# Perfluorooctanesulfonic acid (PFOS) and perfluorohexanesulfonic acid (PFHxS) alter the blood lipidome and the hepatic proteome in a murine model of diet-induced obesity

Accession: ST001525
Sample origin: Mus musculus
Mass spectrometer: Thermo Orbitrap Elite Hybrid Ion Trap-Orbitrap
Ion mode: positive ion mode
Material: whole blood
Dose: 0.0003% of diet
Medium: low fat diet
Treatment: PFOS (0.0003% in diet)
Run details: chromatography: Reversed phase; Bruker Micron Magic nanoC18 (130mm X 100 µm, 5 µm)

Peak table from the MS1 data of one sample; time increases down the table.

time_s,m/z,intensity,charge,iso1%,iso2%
2584,778.229,1.4e3,-,-,-
2584,501.376,1.4e3,-,-,-
2584,619.133,1.4e3,-,-,-
2584,727.161,1.3e3,-,-,-
2584,577.089,1.3e3,-,-,-
2584,1007.240,1.3e3,-,-,-
2584,605.154,1.2e3,-,-,-
2584,802.161,1.1e3,-,-,-
2584,457.119,1.1e3,-,-,-
2584,1150.323,1.1e3,-,-,-
2584,729.140,1.1e3,-,-,-
2587,409.115,6.0e3,1,24,24
2587,524.115,2.2e3,-,-,-
2587,620.097,2.2e3,1,58,-
2587,502.141,1.8e3,-,-,-
2587,354.651,1.7e3,-,-,-
2587,355.521,1.6e3,-,-,-
2587,766.421,1.6e3,-,-,-
2587,410.382,1.1e3,-,-,-
2587,428.480,1.1e3,-,-,-
2587,695.132,1.1e3,-,-,-
2587,1338.342,1.0e3,-,-,-
2587,428.564,9.8e2,-,-,-
2592,383.331,5.2e3,1,27,-
2592,562.143,3.1e3,-,-,-
2592,576.159,3.0e3,-,-,-
2592,355.454,1.7e3,-,-,-
2592,354.733,1.5e3,-,-,-
2592,403.187,1.5e3,-,-,-
2592,355.389,1.4e3,-,-,-
2592,463.948,1.3e3,-,-,-
2592,786.164,1.3e3,-,-,-
2592,829.171,1.1e3,-,-,-
2594,1081.259,2.3e3,-,-,-
2594,354.611,2.3e3,-,-,-
2594,354.642,2.1e3,-,-,-
2594,355.539,2.1e3,-,-,-
2594,354.678,2.1e3,-,-,-
2594,354.727,1.9e3,-,-,-
2594,355.321,1.7e3,-,-,-
